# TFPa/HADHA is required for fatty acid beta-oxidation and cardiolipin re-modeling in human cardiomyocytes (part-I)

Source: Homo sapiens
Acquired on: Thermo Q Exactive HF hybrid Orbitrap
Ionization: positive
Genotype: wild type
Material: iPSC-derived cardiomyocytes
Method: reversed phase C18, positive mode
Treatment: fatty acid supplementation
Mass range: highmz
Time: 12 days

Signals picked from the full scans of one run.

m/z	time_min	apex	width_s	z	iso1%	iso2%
1618.597	5.18	6.0e4	5	-	-	-
1635.600	5.18	5.9e4	5	1	89	-
1504.155	5.18	5.7e4	4	-	-	-
1649.073	5.18	5.7e4	2	-	-	-
1604.085	5.19	2.9e5	2	-	-	-
1460.142	5.19	1.9e5	4	1	92	30
1547.656	5.19	1.3e5	2	-	-	-
1587.615	5.19	1.2e5	3	-	-	-
1593.624	5.19	1.1e5	4	1	91	-
1208.320	5.19	8.9e4	2	2	112	-
1534.639	5.19	8.1e4	2	-	-	-
1220.328	5.19	7.8e4	2	2	110	-
1633.594	5.19	7.0e4	2	-	-	-
1640.602	5.19	6.6e4	3	-	-	-
1233.333	5.19	6.1e4	2	-	-	-
1215.834	5.19	6.1e4	3	2	112	-
1642.606	5.19	5.5e4	3	-	-	-
1230.328	5.19	5.8e4	2	-	-	-
1650.595	5.19	5.4e4	4	1	104	-
1606.619	5.19	5.3e4	4	-	-	-
1227.317	5.19	4.4e4	2	2	129	-
1672.611	5.20	5.5e4	2	-	-	-
1283.794	5.20	2.3e5	4	1	81	44
1701.102	5.20	9.1e4	2	1	138	-
1221.839	5.20	5.0e4	4	-	-	-
1657.152	5.21	3.9e5	2	1	87	51
1703.133	5.21	3.9e5	2	1	94	-
1679.141	5.21	2.7e5	2	1	92	85
1633.143	5.21	1.9e5	2	1	54	-
1727.127	5.21	1.7e5	2	1	114	-
1678.112	5.21	1.2e5	3	-	-	-
1663.115	5.21	9.7e4	3	1	115	-
1243.802	5.21	9.5e4	3	1	73	54
1725.104	5.21	9.4e4	2	1	99	-
1751.124	5.21	8.7e4	2	-	-	-
1562.414	5.21	7.8e4	4	-	-	-
1753.145	5.21	7.6e4	2	-	-	-
1695.126	5.21	6.9e4	2	-	-	-
1584.658	5.21	6.3e4	2	-	-	-
1683.180	5.22	3.2e5	3	1	105	53
1628.201	5.22	3.2e5	4	1	92	-
1610.177	5.22	2.3e5	3	1	84	-
1654.218	5.22	2.0e5	2	1	82	51
1804.167	5.22	1.2e5	2	1	95	-
1710.199	5.22	1.2e5	2	-	-	-
1778.149	5.22	1.1e5	2	-	-	-
1572.652	5.22	5.5e4	3	-	-	-
1535.655	5.22	4.6e4	4	-	-	-
1485.188	5.22	4.1e5	2	-	-	-
1489.170	5.22	3.7e5	4	1	64	38
1498.170	5.22	3.5e5	2	-	-	-
1643.162	5.22	3.5e5	2	1	58	-
1449.169	5.22	3.4e5	1	-	-	-
1627.176	5.22	1.6e5	2	-	-	-
1669.177	5.22	1.5e5	2	-	-	-
1532.649	5.22	6.6e4	2	-	-	-
1721.152	5.22	6.4e4	2	1	87	-
1968.923	5.22	5.5e4	4	-	-	-
1635.075	5.23	2.0e5	2	1	111	-
1647.208	5.24	2.4e5	7	1	43	-
1477.608	5.24	2.2e5	2	-	-	-
1840.369	5.24	1.1e5	4	-	-	-
1699.173	5.24	1.0e5	3	1	151	-
1985.342	5.24	1.0e5	2	-	-	-
1987.342	5.24	8.1e4	2	-	-	-
1902.905	5.24	8.1e4	2	-	-	-
1442.094	5.25	3.6e5	3	1	78	48
1630.213	5.25	3.6e5	4	1	99	49
1836.328	5.25	2.0e5	3	1	56	-
1474.571	5.25	1.8e5	2	-	-	-
1513.061	5.25	1.8e5	3	1	142	-
1398.026	5.25	1.8e5	3	1	89	-
1867.865	5.25	1.3e5	3	2	121	-
1506.101	5.26	3.2e5	3	-	-	-
1482.077	5.26	2.6e5	3	1	129	-
1530.077	5.26	2.5e5	3	1	98	-
1864.838	5.26	1.3e5	3	-	-	-
1514.572	5.26	1.2e5	2	2	196	-
1448.879	5.27	3.0e5	2	-	-	-
1650.162	5.28	3.4e5	3	1	88	-
1496.038	5.28	3.2e5	2	1	146	62
1646.202	5.28	2.6e5	7	-	-	-
1878.871	5.30	1.5e5	5	2	118	-
1589.087	5.31	3.9e5	3	-	-	-
1891.870	5.31	3.0e5	3	-	-	-
1904.884	5.32	4.1e5	3	-	-	-
1495.585	5.32	3.1e5	4	-	-	-
1608.119	5.33	2.7e5	3	1	108	-
1870.359	5.33	1.8e5	3	2	285	-
1612.087	5.33	3.5e5	2	-	-	-
1424.044	5.33	2.5e5	3	-	-	-
1886.871	5.34	2.7e5	3	-	-	-
1888.385	5.35	3.1e5	2	-	-	-
1918.402	5.35	2.5e5	2	-	-	-
1903.888	5.35	2.3e5	3	-	-	-
1897.908	5.36	2.6e5	6	-	-	-
1928.436	5.41	2.7e5	3	-	-	-
1942.922	5.42	2.4e5	3	-	-	-
1944.440	5.44	3.9e5	3	-	-	-
1632.133	5.44	4.2e5	5	-	-	-
